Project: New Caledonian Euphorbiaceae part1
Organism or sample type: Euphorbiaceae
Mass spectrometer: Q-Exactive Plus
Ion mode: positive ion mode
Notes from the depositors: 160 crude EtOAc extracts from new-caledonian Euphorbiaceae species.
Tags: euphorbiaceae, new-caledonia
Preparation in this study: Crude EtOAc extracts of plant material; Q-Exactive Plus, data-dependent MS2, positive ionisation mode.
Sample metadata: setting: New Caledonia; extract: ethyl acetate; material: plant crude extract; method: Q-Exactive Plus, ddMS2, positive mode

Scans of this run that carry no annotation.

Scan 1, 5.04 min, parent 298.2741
280.2631 100
81.0703 59
95.0858 55
69.0705 45
67.0548 43
250.2529 35
83.0860 34
79.0547 30
55.0549 29
93.0702 24
56.0502 24
262.2535 21
109.1014 20
121.1011 19
97.1015 19
82.0656 18
57.0705 16
107.0857 16
119.0858 14
60.0450 14
91.0546 13
133.1009 12
100.0759 11
281.2676 11
135.1169 11
86.0605 10
94.0655 9
58.0293 9

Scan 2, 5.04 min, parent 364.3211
91.0546 100
256.2632 55
272.2582 34
364.3207 30
242.2475 13
88.0761 7
118.0864 6
102.0916 5
257.2665 4
92.0580 3
254.2473 3
273.2617 2
86.0605 2
57.0706 2
212.2372 2

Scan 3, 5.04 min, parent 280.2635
280.2633 100
81.0703 56
95.0859 53
69.0705 46
67.0548 45
83.0860 33
250.2527 29
55.0549 26
79.0547 26
93.0703 23
109.1014 21
56.0502 20
82.0656 19
97.1015 17
262.2521 16
107.0858 15
91.0546 14
57.0706 13
86.0605 11
100.0760 11
58.0294 11
121.1014 10
94.0656 10
105.0703 10
119.0856 9
133.1014 8
68.0501 8
60.0451 8

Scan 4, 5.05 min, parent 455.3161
95.0859 100
107.0858 94
189.1636 93
121.1013 84
109.1016 77
133.1013 57
147.1166 57
203.1795 50
81.0704 49
119.0857 48
161.1324 46
135.1168 42
177.1641 38
123.1168 36
93.0702 35
175.1483 34
159.1166 34
145.1015 31
187.1487 31
173.1326 29
171.1167 26
105.0701 26
137.1322 26
83.0859 25
149.1324 25
185.1327 25
69.0704 25
163.1481 23

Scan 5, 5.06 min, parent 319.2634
149.1323 100
69.0705 60
95.0859 46
135.1168 45
81.0704 45
109.1016 43
121.1015 40
107.0857 39
93.0703 29
60.0450 26
147.1171 21
133.1013 16
163.1485 16
83.0861 16
57.0706 14
189.1644 14
119.0859 14
67.0548 13
177.1634 13
105.0703 12
55.0550 12
123.1172 11
203.1800 10
161.1327 10
270.2788 9
97.1015 9
175.1484 6
271.2820 4

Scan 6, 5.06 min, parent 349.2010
331.1901 100
313.1797 50
295.1693 34
285.1848 33
303.1950 29
257.1173 24
275.1284 22
215.1069 18
271.1330 17
253.1216 17
95.0859 17
235.0949 16
249.1110 16
229.1218 16
247.0960 15
203.1068 14
239.1067 14
332.1952 14
289.1439 12
243.1022 11
83.0859 11
217.0860 11
109.1012 11
217.1225 10
243.1376 10
261.1122 9
229.0858 9
255.1373 9

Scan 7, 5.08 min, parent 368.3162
130.0863 100
114.0915 52
112.0759 45
84.0812 23
368.3159 12
96.0812 9
126.0914 8
86.0605 8
350.3050 8
95.0859 7
81.0704 6
88.0762 6
86.0969 6
332.2949 6
100.0760 5
67.0548 5
70.0657 5
69.0705 5
102.0917 5
98.0604 4
56.0502 4
83.0860 4
55.0549 3
94.0654 3
142.0863 3
60.0451 3
131.0899 3
121.1013 3

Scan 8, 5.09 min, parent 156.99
115.9643 100
74.9381 31
125.0027 27
133.9747 21
106.9923 21
92.9485 10
97.0080 8
78.9975 4
110.0715 2
116.9732 2
72.9378 2
113.9639 2

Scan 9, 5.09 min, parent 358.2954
60.0451 100
102.0553 26
326.0782 24
95.0859 14
343.0813 13
81.0704 12
262.2529 12
280.2636 11
74.0606 10
344.0890 10
69.0705 9
67.0548 8
301.0702 7
83.0861 7
56.0502 7
295.0596 6
80.0501 6
109.1016 6
93.0703 6
94.0656 6
121.1011 5
329.0654 4
79.0546 4
119.0859 4
57.0706 4
107.0856 4
325.0688 3
133.1016 3

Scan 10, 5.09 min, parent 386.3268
130.0863 100
114.0916 55
112.0760 38
368.3162 31
84.0813 15
350.3055 12
332.2948 8
96.0811 8
86.0606 7
100.0761 7
81.0704 7
88.0761 7
126.0913 6
95.0857 6
69.0704 4
67.0549 4
86.0970 4
142.0863 4
83.0862 4
369.3194 4
98.0602 4
70.0657 3
60.0450 3
102.0916 3
109.1014 3
131.0896 3
55.0549 3
121.1014 3

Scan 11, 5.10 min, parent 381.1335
318.0886 100
303.0650 21
334.0833 18
319.0924 10
349.1070 5
319.0593 4
335.0898 4
323.0916 4
321.1124 3
304.0698 3
306.0878 2
338.1141 2
350.1142 2

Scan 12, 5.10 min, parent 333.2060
315.1953 100
123.1169 65
333.2054 64
195.0652 41
165.0545 34
287.1638 30
193.0857 27
177.0546 17
151.0388 14
64.0302 13
153.0543 9
316.1989 9
319.0592 4
191.0702 4
297.1840 2

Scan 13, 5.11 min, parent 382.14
318.0887 100
319.0921 48
303.0651 28
334.0833 18
335.0880 12
304.0687 11
319.0595 5
349.1071 5
323.0909 4
320.0956 4
350.1117 4
306.0885 3
321.1129 3
320.0624 2
324.0943 2
338.1143 2

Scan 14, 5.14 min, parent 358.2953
60.0450 100
102.0552 17
95.0859 13
280.2631 11
81.0704 10
262.2527 10
69.0704 7
67.0549 7
74.0606 6
109.1013 6
83.0859 6
93.0703 5
80.0500 5
298.2744 5
56.0502 4
94.0656 4
72.0451 4
97.1013 4
79.0546 3
55.0548 3
107.0856 3
57.0705 3
121.1011 3
91.0545 3
133.1012 3
119.0856 2
112.0758 2
105.0700 2

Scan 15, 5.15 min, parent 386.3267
130.0862 100
114.0915 46
112.0759 39
368.3156 28
84.0812 13
350.3047 13
96.0810 12
95.0859 9
88.0760 8
86.0604 8
126.0916 8
332.2943 8
100.0760 8
81.0702 7
86.0969 5
121.1011 5
67.0547 4
98.0603 4
70.0656 4
60.0449 4
69.0703 4
93.0703 4
109.1012 4
83.0859 4
320.2934 3
102.0914 3
55.0548 3
142.0859 3

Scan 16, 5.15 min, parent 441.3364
95.0858 100
137.1324 97
81.0703 72
109.1014 44
123.1169 44
215.1428 19
121.1012 17
135.1167 15
199.1480 15
107.0858 14
149.1322 14
69.0705 12
187.1481 11
133.1012 11
57.0706 11
147.1166 11
185.1323 11
159.1168 11
177.1271 10
85.0652 10
161.1319 10
173.1324 10
83.0860 10
227.1793 10
63.9166 9
201.1272 9
119.0856 9
223.1325 8

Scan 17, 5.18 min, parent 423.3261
95.0859 100
187.1481 87
109.1014 83
133.1012 62
123.1169 56
81.0703 55
121.1013 53
377.3202 53
161.1324 47
107.0858 45
119.0857 44
135.1167 43
147.1167 43
189.1637 41
105.0702 39
185.1324 38
137.1324 37
173.1324 36
191.1793 35
213.1638 34
159.1168 34
423.3257 33
175.1481 32
149.1324 29
201.1635 29
69.0705 29
145.1012 29
93.0704 25

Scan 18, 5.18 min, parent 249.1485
249.1484 100
165.0546 23
177.0909 16
71.0497 15
151.0753 8
165.0910 7
189.0910 6
135.0804 5
83.0860 5
193.1227 5
149.0598 4
175.0753 4
231.1378 4
149.0962 4
139.0753 4
159.0804 4
205.1223 4
137.0597 3
55.0549 3
193.0861 3
179.1067 2
111.0809 2
203.1428 2
179.0706 1
93.0704 1
121.0648 1
166.0575 1
87.0808 1

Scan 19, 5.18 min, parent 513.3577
133.1012 100
147.1170 96
119.0857 86
121.1017 84
498.2259 71
95.0860 69
175.1481 69
159.1169 67
107.0859 66
497.2215 65
189.1638 63
135.1170 63
187.1483 58
109.1014 56
161.1326 56
145.1013 55
201.1642 54
81.0705 52
199.1481 49
105.0703 48
157.1007 47
131.0858 42
173.1321 41
69.0704 37
171.1165 37
185.1322 36
93.0702 35
175.1118 33

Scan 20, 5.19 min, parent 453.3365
107.0859 100
121.1014 88
215.1792 85
95.0860 85
175.1481 80
133.1012 78
201.1637 76
213.1638 71
119.0858 67
173.1324 65
109.1014 63
187.1480 61
147.1169 61
159.1168 53
135.1168 51
123.1172 49
145.1013 47
93.0703 47
81.0704 46
189.1636 40
161.1325 37
105.0704 33
185.1326 30
214.1716 26
151.1114 25
131.0858 25
199.1483 23
171.1171 23

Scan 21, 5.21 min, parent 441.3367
137.1325 100
95.0859 96
81.0704 70
123.1168 44
109.1014 44
215.1433 22
121.1015 20
135.1168 19
107.0860 17
119.0860 17
69.0705 15
147.1162 14
149.1325 14
83.0858 12
159.1169 12
223.1330 12
85.0653 11
199.1479 11
187.1487 11
227.1791 10
133.1012 10
395.3312 10
185.1326 10
201.1275 9
173.1324 9
145.1013 9
163.1480 8
177.1278 8

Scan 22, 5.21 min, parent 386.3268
130.0864 100
114.0915 49
96.0812 47
112.0759 39
368.3158 32
86.0605 28
350.3055 23
84.0812 21
95.0859 17
126.0916 17
81.0704 15
98.0604 14
142.0864 12
121.1013 12
86.0969 12
67.0549 11
88.0761 10
320.2945 10
100.0760 10
69.0705 10
93.0702 10
107.0856 8
60.0451 8
83.0860 8
79.0546 8
55.0550 7
109.1015 7
332.2943 6

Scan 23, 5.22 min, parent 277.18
137.0597 100
93.0703 27
135.1169 23
81.0704 21
121.1014 21
107.0858 18
95.0859 16
79.0547 15
67.0548 13
111.0445 10
149.1323 9
64.0387 9
133.1012 8
69.0705 8
147.1166 8
55.0549 7
119.0856 6
109.0652 6
109.1014 6
105.0702 6
83.0860 6
161.1325 5
175.1117 4
149.0959 4
161.0959 4
163.1116 4
159.1167 3
97.1015 3

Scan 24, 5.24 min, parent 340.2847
94.0655 100
262.2529 62
80.0500 20
82.0656 18
93.0704 14
81.0704 14
67.0549 13
91.0546 12
96.0813 12
119.0858 11
95.0859 11
69.0705 10
79.0547 10
105.0703 9
108.0810 9
133.1015 8
70.0658 8
122.0967 8
263.2563 7
107.0858 7
55.0550 7
60.0451 6
83.0861 6
121.1012 6
109.1016 6
95.0740 5
57.0705 5
260.2364 5

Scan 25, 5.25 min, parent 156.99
115.9643 100
74.9381 33
125.0026 23
133.9747 21
106.9922 18
92.9485 11
97.0080 7
78.9975 3
116.9730 3
110.0714 2
72.9377 2

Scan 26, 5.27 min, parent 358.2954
60.0451 100
280.2633 19
95.0859 15
81.0703 14
67.0548 9
69.0705 8
83.0860 7
109.1014 6
262.2531 6
93.0704 6
79.0548 6
250.2518 5
119.0855 5
121.1013 5
298.2734 5
107.0857 5
97.1014 5
57.0705 4
55.0548 4
98.0602 4
340.3210 3
91.0546 3
133.1010 3
72.0449 3

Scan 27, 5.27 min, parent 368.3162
332.2947 100
112.0759 38
81.0704 31
95.0859 26
67.0548 24
152.1069 23
98.0604 22
69.0705 20
134.0964 18
83.0860 18
109.1015 14
333.2977 13
122.0966 12
55.0549 11
93.0702 10
97.1016 10
302.2847 10
164.1066 9
107.0860 9
84.0813 9
71.0496 9
82.0656 8
79.0547 8
105.0699 7
121.1015 7
119.0855 7
320.2932 6
94.0654 5

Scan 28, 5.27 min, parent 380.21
319.1880 100
320.1910 35
380.2122 11
63.9529 10
259.1675 7
63.9567 5
83.0108 5

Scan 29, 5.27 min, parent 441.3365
95.0859 100
137.1325 73
81.0704 68
123.1170 44
109.1013 43
121.1013 40
107.0858 32
135.1167 28
133.1010 28
187.1485 27
199.1483 23
159.1167 23
173.1322 23
119.0857 22
185.1330 22
147.1166 20
69.0704 19
93.0702 19
149.1323 19
215.1433 18
189.1638 18
177.1272 16
83.0860 16
145.1012 16
175.1482 15
161.1325 15
105.0700 14
67.0548 13

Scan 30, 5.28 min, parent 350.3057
332.2946 100
112.0760 56
81.0704 46
67.0548 44
95.0859 40
152.1069 36
98.0604 32
134.0965 32
69.0705 31
122.0966 28
83.0861 27
55.0550 23
71.0497 20
84.0813 19
109.1014 19
97.1016 19
164.1068 14
302.2844 13
333.2979 12
82.0657 12
94.0655 12
57.0706 11
79.0547 10
93.0703 10
119.0856 9
91.0547 9
108.0811 7
70.0659 7
